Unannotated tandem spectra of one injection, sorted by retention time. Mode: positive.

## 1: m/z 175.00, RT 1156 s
tall (> 30 %)	65.0386	79.0589	149.0232	138.9925	62.9291	121.0283	113.0344	163.0387
medium (5–30 %)	140.9907	70.0287	95.0533	63.0230	135.0438	64.9273	121.0394	105.0346	105.0458	69.9923	91.0593	51.0232	53.0388	55.0545

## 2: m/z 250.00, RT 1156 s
tall (> 30 %)	113.0344	244.0924	69.9923	200.0663	182.0558	70.0287
medium (5–30 %)	245.0962	156.0401	226.0819
short (≤ 5 %)	149.0232	201.0701	114.0378	183.0596

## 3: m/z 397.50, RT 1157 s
tall (> 30 %)	59.0606	80.9551	57.0701	244.0926	89.0657	71.0855	133.0858	284.0850	113.0344	107.0503
medium (5–30 %)	67.0543	132.0031	55.0545	109.1011	69.0699	81.0772	95.0898	79.0590	149.0233	239.1486	283.1748	114.0913

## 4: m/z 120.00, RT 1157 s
tall (> 30 %)	59.0493	65.0387	100.0790	58.0653
medium (5–30 %)	55.0545	59.0731	69.0699	62.9292	98.9874	67.0543	58.0289	118.0861	79.0589	91.0593	53.0389	95.0534	53.0025	69.0335	60.0446	64.9273	105.0458	112.0993

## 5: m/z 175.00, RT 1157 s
tall (> 30 %)	65.0386	149.0232	79.0589	138.9926	113.0344	62.9292	121.0283	163.0387	70.0287	95.0533
medium (5–30 %)	63.0230	140.9908	135.0439	121.0395	69.9923	51.0232	53.0389	91.0593	105.0346	64.9273	105.0458	55.0545

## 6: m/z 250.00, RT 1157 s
tall (> 30 %)	113.0344	244.0925	69.9923	200.0663	182.0558	70.0287
medium (5–30 %)	245.0962	156.0401	226.0819
short (≤ 5 %)	201.0702	114.0378	149.0233	183.0596

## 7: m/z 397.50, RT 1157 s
tall (> 30 %)	59.0606	80.9551	57.0701	244.0925	89.0657	71.0855	133.0858	113.0344	132.0031	284.0848	55.0545	107.0502
medium (5–30 %)	67.0543	69.0699	149.0233	95.0897	109.1011	81.0771	79.0589	239.1486	283.1747	114.0912

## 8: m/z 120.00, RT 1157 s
tall (> 30 %)	59.0493	65.0386	100.0789	58.0653
medium (5–30 %)	55.0545	59.0731	69.0699	58.0289	79.0589	67.0543	98.9874	118.0861	91.0593	62.9291	95.0533	53.0025	53.0388	60.0446	81.0771	69.0335	105.0458	50.0154

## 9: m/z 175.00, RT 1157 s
tall (> 30 %)	65.0386	149.0232	79.0589	138.9926	62.9291	121.0283	113.0344	163.0387	70.0287	63.0230
medium (5–30 %)	95.0533	51.0232	140.9907	64.9273	105.0346	69.9923	121.0394	135.0438	91.0593	53.0388	105.0458	55.0545

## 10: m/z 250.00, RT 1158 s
tall (> 30 %)	113.0344	244.0925	69.9923	200.0663	182.0559	70.0287
medium (5–30 %)	245.0962	156.0402	226.0820
short (≤ 5 %)	201.0701	114.0378	149.0232	183.0596

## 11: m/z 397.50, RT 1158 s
tall (> 30 %)	59.0606	80.9551	57.0701	244.0925	89.0657	133.0858	113.0344	71.0855	55.0545	107.0503	132.0031	284.0849	67.0543	69.0699
medium (5–30 %)	81.0772	109.1011	79.0590	95.0898	149.0233	70.0288	114.0913	65.0387

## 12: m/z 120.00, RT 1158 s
tall (> 30 %)	59.0493	65.0386	100.0790	58.0653
medium (5–30 %)	55.0545	59.0731	118.0861	58.0289	67.0543	98.9874	62.9291	69.0699	79.0589	91.0593	53.0389	95.0533	60.0446	53.0025	81.0772	105.0458	69.0335	50.0154

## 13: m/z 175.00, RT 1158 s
tall (> 30 %)	65.0386	149.0232	79.0589	138.9926	113.0344	121.0283	163.0387
medium (5–30 %)	70.0287	62.9291	63.0230	95.0533	135.0439	105.0346	69.9923	140.9907	51.0232	121.0394	53.0389	105.0458	91.0593	55.0545	81.0771

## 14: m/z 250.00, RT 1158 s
tall (> 30 %)	113.0344	244.0925	69.9923	200.0663	182.0558
medium (5–30 %)	70.0287	245.0963	156.0401	226.0819	201.0700
short (≤ 5 %)	114.0378	149.0232	183.0595

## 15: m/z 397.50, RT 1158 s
tall (> 30 %)	59.0606	80.9551	57.0701	244.0925	89.0657	71.0855	113.0344	133.0858	107.0503	55.0545	284.0849	67.0543
medium (5–30 %)	284.2945	132.0031	69.0699	81.0772	95.0898	149.0233	79.0590	109.1011	70.0288	114.0913

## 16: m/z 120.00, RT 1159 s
tall (> 30 %)	59.0493	65.0387	100.0790	58.0653	55.0545
medium (5–30 %)	59.0731	58.0289	69.0699	118.0861	79.0589	91.0593	98.9874	62.9292	67.0543	95.0533	69.0335	53.0389	53.0025	112.0993	50.0154	81.0772	60.0446

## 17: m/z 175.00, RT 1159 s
tall (> 30 %)	65.0386	138.9925	79.0589	149.0232	62.9291	140.9907	121.0283	163.0387	113.0344
medium (5–30 %)	64.9273	95.0533	63.0230	105.0346	70.0287	135.0438	121.0394	69.9923	105.0458	51.0232	53.0388	91.0593	149.0337

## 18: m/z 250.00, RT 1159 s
tall (> 30 %)	113.0344	244.0924	69.9923	200.0663	182.0558	70.0287
medium (5–30 %)	245.0960	156.0401	226.0819
short (≤ 5 %)	201.0700	149.0232	114.0378	183.0595	88.0816	57.0701	102.0935

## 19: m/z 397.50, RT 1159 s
tall (> 30 %)	59.0606	284.2943	80.9551	244.0925	57.0701	89.0657	133.0858	71.0855	113.0344	132.0031	284.0849	107.0502	55.0545	67.0543
medium (5–30 %)	69.0699	95.0897	81.0772	149.0233	109.1011	193.0130	70.0287	239.1486

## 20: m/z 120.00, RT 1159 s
tall (> 30 %)	59.0493	65.0387	100.0790	58.0653
medium (5–30 %)	55.0545	69.0699	59.0731	98.9874	58.0289	67.0543	79.0590	91.0593	118.0861	62.9292	53.0389	60.0446	69.0335	95.0533	81.0772	50.0154	105.0458	53.0025

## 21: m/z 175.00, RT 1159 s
tall (> 30 %)	65.0387	149.0233	79.0589	138.9926	62.9292	121.0283	113.0344	163.0388	140.9908
medium (5–30 %)	95.0534	64.9273	70.0287	105.0347	121.0395	63.0230	135.0439	91.0593	51.0232	69.9924	105.0458	53.0389	149.0337

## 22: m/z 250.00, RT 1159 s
tall (> 30 %)	113.0344	244.0925	69.9924	200.0663	182.0559	70.0287
medium (5–30 %)	245.0962	156.0402	88.0816	226.0820
short (≤ 5 %)	201.0701	149.0233	114.0378	57.0701	102.0936	183.0596

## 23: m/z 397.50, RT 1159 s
tall (> 30 %)	59.0606	284.2944	80.9551	244.0925	57.0701	89.0657	71.0855	133.0858	284.0849	113.0344	132.0031
medium (5–30 %)	107.0503	55.0545	67.0543	95.0898	69.0699	81.0772	149.0233	109.1011	193.0130	239.1486	114.0913

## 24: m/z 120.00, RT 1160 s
tall (> 30 %)	59.0493	65.0386	100.0790
medium (5–30 %)	58.0653	55.0545	69.0699	58.0289	59.0731	79.0589	118.0861	67.0543	98.9874	91.0593	62.9292	53.0389	95.0534	69.0335	60.0446	53.0025	50.0154	112.0993	105.0459

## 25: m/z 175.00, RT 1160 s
tall (> 30 %)	65.0387	149.0232	79.0589	138.9926	121.0283	62.9292	113.0344	163.0387	140.9908	70.0287
medium (5–30 %)	95.0534	63.0230	121.0395	69.9924	135.0439	64.9273	105.0458	91.0593	105.0346	53.0389	51.0232	81.0772

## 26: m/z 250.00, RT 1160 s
tall (> 30 %)	113.0344	244.0925	69.9923	200.0663	182.0558	70.0287
medium (5–30 %)	245.0962	88.0816	156.0401	226.0820	102.0936
short (≤ 5 %)	201.0700	57.0701	114.0378	149.0232	183.0595	74.0600	55.0545

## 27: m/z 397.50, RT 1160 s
tall (> 30 %)	284.2943	59.0606	80.9551	57.0701	244.0925	89.0657
medium (5–30 %)	71.0855	133.0858	113.0344	107.0502	284.0849	67.0543	132.0031	69.0699	55.0545	285.2977	95.0897	81.0772	109.1011	149.0233	239.1486	283.1747

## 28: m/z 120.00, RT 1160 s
tall (> 30 %)	59.0493	65.0386	100.0790	58.0653
medium (5–30 %)	55.0545	58.0289	59.0731	98.9874	69.0699	67.0543	118.0862	91.0593	79.0589	62.9291	53.0389	95.0533	53.0025	69.0335	60.0446	105.0459	81.0772	50.0154

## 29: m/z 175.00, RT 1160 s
tall (> 30 %)	65.0387	149.0232	62.9292	79.0589	113.0344	121.0283	163.0387	138.9926	64.9273	63.0230	70.0287
medium (5–30 %)	95.0533	51.0232	135.0439	121.0395	91.0593	69.9923	105.0458	53.0389	105.0346	55.0545	140.9908

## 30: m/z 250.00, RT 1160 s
tall (> 30 %)	113.0344	244.0925	69.9923	200.0663	182.0559	70.0287
medium (5–30 %)	88.0816	245.0962	156.0402	102.0936	226.0819	57.0701
short (≤ 5 %)	201.0701	114.0378	149.0232	183.0598	71.0855	55.0545	74.0600	70.9956

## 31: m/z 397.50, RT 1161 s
tall (> 30 %)	284.2944	59.0606	80.9551	57.0701	244.0925
medium (5–30 %)	71.0855	89.0657	133.0858	113.0344	55.0545	284.0849	107.0503	132.0031	67.0543	285.2978	69.0699	95.0898	81.0772	149.0233	109.1011	79.0590	114.0913

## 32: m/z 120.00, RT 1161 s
tall (> 30 %)	59.0493	65.0387	100.0790
medium (5–30 %)	58.0653	55.0545	58.0289	59.0731	69.0699	79.0589	67.0543	98.9875	91.0593	118.0862	62.9292	95.0534	53.0389	53.0025	81.0772	60.0446	105.0458	69.0335	50.0154

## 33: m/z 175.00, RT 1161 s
tall (> 30 %)	65.0386	149.0232	79.0589	62.9292	138.9926	113.0344	121.0283	163.0387	64.9273	70.0287
medium (5–30 %)	140.9907	95.0533	63.0230	69.9923	51.0232	53.0389	121.0395	105.0346	135.0439	105.0458	91.0593	55.0545

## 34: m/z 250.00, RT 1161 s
tall (> 30 %)	113.0344	244.0925	69.9923	200.0663	182.0559	70.0287
medium (5–30 %)	88.0816	245.0963	156.0402	102.0936	226.0819	57.0701
short (≤ 5 %)	201.0703	114.0378	149.0232	183.0595	74.0600	71.0855	55.0545

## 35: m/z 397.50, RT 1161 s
tall (> 30 %)	284.2944	59.0606	57.0701	80.9551
medium (5–30 %)	244.0925	71.0855	89.0657	133.0858	113.0344	55.0545	285.2978	107.0503	67.0543	284.0850	132.0031	69.0699	81.0772	149.0233	95.0898	109.1011	79.0590	114.0913

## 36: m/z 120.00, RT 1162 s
tall (> 30 %)	59.0493	65.0386	100.0790	58.0653
medium (5–30 %)	55.0545	69.0699	59.0731	58.0289	62.9292	67.0543	98.9874	118.0861	79.0589	91.0593	95.0533	53.0389	53.0025	81.0771	69.0335	64.9273	112.0993	105.0458

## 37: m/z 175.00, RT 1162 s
tall (> 30 %)	65.0386	149.0232	79.0589	62.9292	113.0344	138.9926	163.0387	121.0283	70.0287	63.0230
medium (5–30 %)	95.0533	64.9273	51.0232	121.0394	135.0439	69.9923	91.0593	53.0389	105.0458	105.0346	55.0545	140.9908

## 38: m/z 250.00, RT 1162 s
tall (> 30 %)	113.0344	244.0924	69.9923	200.0663	182.0558	70.0287
medium (5–30 %)	88.0816	245.0961	156.0401	226.0820	102.0936	57.0701
short (≤ 5 %)	114.0378	201.0703	183.0594	149.0232	71.0855	74.0600	116.1069	70.9957

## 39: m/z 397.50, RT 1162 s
tall (> 30 %)	284.2944	59.0606	57.0701	80.9551
medium (5–30 %)	244.0926	89.0657	71.0855	67.0543	133.0858	55.0545	113.0344	107.0503	285.2978	284.0849	69.0699	132.0031	95.0898	81.0772	79.0590	149.0233	109.1011	114.0913

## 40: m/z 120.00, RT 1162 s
tall (> 30 %)	59.0493	65.0386	100.0790
medium (5–30 %)	58.0653	55.0545	69.0699	59.0731	58.0289	67.0543	118.0861	79.0589	98.9874	91.0593	62.9291	53.0025	53.0389	69.0335	95.0534	105.0458	60.0446	81.0771	112.0993

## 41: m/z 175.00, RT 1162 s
tall (> 30 %)	65.0386	149.0232	79.0589	62.9291	113.0344	121.0283	138.9925	163.0387	63.0230	70.0287	95.0533	69.9923
medium (5–30 %)	64.9273	51.0232	135.0438	121.0394	91.0593	53.0388	105.0458	140.9907	105.0346	55.0545

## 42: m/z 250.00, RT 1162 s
tall (> 30 %)	113.0344	244.0925	69.9923	200.0663	182.0559	70.0287
medium (5–30 %)	88.0816	245.0962	156.0401	102.0936	226.0819	57.0701	201.0701
short (≤ 5 %)	114.0378	149.0232	183.0595	71.0855	116.1069	74.0599	55.0545

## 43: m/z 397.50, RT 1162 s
tall (> 30 %)	284.2944	59.0606	57.0701	80.9551
medium (5–30 %)	244.0925	71.0855	89.0657	133.0858	113.0344	107.0502	284.0849	55.0545	67.0543	132.0031	285.2978	69.0699	95.0897	81.0772	149.0233	109.1011	79.0590	193.0130

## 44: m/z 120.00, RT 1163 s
tall (> 30 %)	59.0493	65.0386	100.0790
medium (5–30 %)	58.0653	55.0545	69.0699	58.0289	59.0731	79.0589	67.0543	98.9874	91.0593	118.0861	62.9291	53.0388	60.0446	95.0533	69.0335	105.0458	53.0025	81.0771	112.0993

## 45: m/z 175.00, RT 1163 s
tall (> 30 %)	65.0386	79.0589	149.0232	138.9925	62.9291	121.0283	113.0344	163.0387
medium (5–30 %)	140.9907	64.9273	70.0287	95.0533	63.0230	69.9923	51.0232	135.0439	91.0593	121.0394	53.0388	105.0346	105.0458	55.0545

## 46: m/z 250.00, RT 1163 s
tall (> 30 %)	113.0344	244.0924	69.9923	200.0663	182.0558	70.0287
medium (5–30 %)	88.0816	245.0962	156.0401	226.0818	102.0936	57.0701
short (≤ 5 %)	201.0701	114.0378	149.0231	183.0595	55.0545	74.0599	71.0855	116.1069

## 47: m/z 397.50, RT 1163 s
tall (> 30 %)	284.2943	59.0605	57.0701	80.9551	244.0924	71.0855
medium (5–30 %)	89.0657	133.0857	113.0344	67.0543	55.0545	107.0502	284.0848	132.0030	285.2976	69.0699	95.0897	81.0771	149.0232	79.0589	109.1011	85.1078

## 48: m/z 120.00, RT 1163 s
tall (> 30 %)	59.0493	65.0387	100.0790	58.0653
medium (5–30 %)	55.0545	59.0731	58.0289	62.9292	69.0699	98.9874	79.0589	118.0861	67.0543	91.0593	95.0534	53.0389	53.0025	64.9273	105.0458	69.0335	60.0446	50.0154

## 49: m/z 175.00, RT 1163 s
tall (> 30 %)	65.0387	138.9926	79.0589	149.0233	62.9292	140.9908	163.0388	121.0283	113.0344
medium (5–30 %)	95.0534	70.0287	64.9273	63.0230	105.0346	135.0439	121.0395	69.9923	51.0232	105.0458	53.0389	91.0593	55.0545

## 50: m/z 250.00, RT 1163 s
tall (> 30 %)	113.0344	244.0925	69.9924	200.0664	182.0559	70.0287
medium (5–30 %)	245.0962	88.0816	156.0401	226.0820	102.0936	114.0378
short (≤ 5 %)	201.0702	57.0701	149.0233	183.0597	71.0855	74.0600	116.1068

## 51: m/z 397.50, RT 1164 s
tall (> 30 %)	59.0606	284.2944	57.0701	80.9551	244.0925	71.0855	89.0657	67.0543	107.0503	113.0344	55.0545	133.0858
medium (5–30 %)	81.0772	284.0850	69.0699	132.0031	95.0898	79.0590	149.0233	109.1011	65.0387	285.2978

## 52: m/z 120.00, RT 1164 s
tall (> 30 %)	59.0493	65.0387	100.0790	58.0653
medium (5–30 %)	55.0545	58.0289	59.0731	69.0699	79.0589	98.9875	67.0543	91.0593	62.9292	118.0862	60.0446	95.0533	53.0025	69.0335	53.0389	50.0154	105.0458	81.0771

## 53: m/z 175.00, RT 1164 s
tall (> 30 %)	65.0386	149.0232	79.0589	113.0344	138.9926	121.0283	163.0387	62.9292	70.0287
medium (5–30 %)	95.0533	63.0230	51.0232	135.0439	69.9923	121.0394	91.0593	53.0389	105.0458	105.0346	140.9908	81.0772	55.0545

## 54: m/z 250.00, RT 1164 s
tall (> 30 %)	113.0344	244.0925	69.9924	200.0663	182.0559
medium (5–30 %)	70.0287	245.0962	156.0401	88.0816	226.0819	102.0936
short (≤ 5 %)	57.0701	201.0702	149.0232	114.0378	183.0594	71.0855

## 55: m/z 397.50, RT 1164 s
tall (> 30 %)	59.0606	284.2945	57.0701	80.9552	71.0855	244.0926	89.0657
medium (5–30 %)	67.0543	133.0858	107.0503	113.0345	55.0545	284.0850	81.0772	69.0699	132.0031	95.0898	149.0233	109.1012	285.2978	79.0590	85.1079

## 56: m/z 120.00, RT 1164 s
tall (> 30 %)	59.0493	65.0387	100.0790	58.0653
medium (5–30 %)	55.0545	59.0731	58.0289	69.0699	62.9292	98.9874	118.0861	67.0543	91.0593	79.0589	95.0534	53.0389	53.0025	60.0446	69.0335	105.0458	81.0772	112.0994

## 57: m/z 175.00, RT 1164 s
tall (> 30 %)	65.0387	149.0233	79.0589	138.9926	113.0344	62.9292	121.0283	163.0388	70.0287	95.0534	140.9908
medium (5–30 %)	63.0230	69.9924	135.0439	121.0395	91.0593	105.0346	51.0232	64.9273	53.0389	81.0772	55.0545

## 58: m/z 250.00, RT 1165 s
tall (> 30 %)	113.0344	244.0925	69.9923	200.0663	182.0559	70.0287
medium (5–30 %)	245.0963	156.0401	88.0816	226.0820	102.0936
short (≤ 5 %)	201.0701	114.0378	57.0701	149.0232	183.0596

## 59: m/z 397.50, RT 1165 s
tall (> 30 %)	59.0606	284.2945	57.0701	80.9552	244.0926	89.0657	67.0543	71.0855	107.0503	55.0545
medium (5–30 %)	113.0345	133.0858	81.0772	284.0850	69.0699	132.0031	149.0233	95.0898	79.0590	65.0387	109.1012	114.0913

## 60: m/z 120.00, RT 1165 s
tall (> 30 %)	59.0493	65.0386	100.0789
medium (5–30 %)	58.0653	55.0545	59.0731	69.0699	58.0289	79.0589	98.9874	67.0543	118.0861	62.9292	91.0593	95.0533	53.0388	53.0025	81.0771	60.0446	105.0458	69.0335	50.0154

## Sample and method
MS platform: Q Exactive HF-X
Material: retention time index standard mix
Extract: water (water-soluble organic compounds)
Run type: standard
Study: MCOH LC-Orbitrap HRMS ESI+ WSOC Dataset
Tags: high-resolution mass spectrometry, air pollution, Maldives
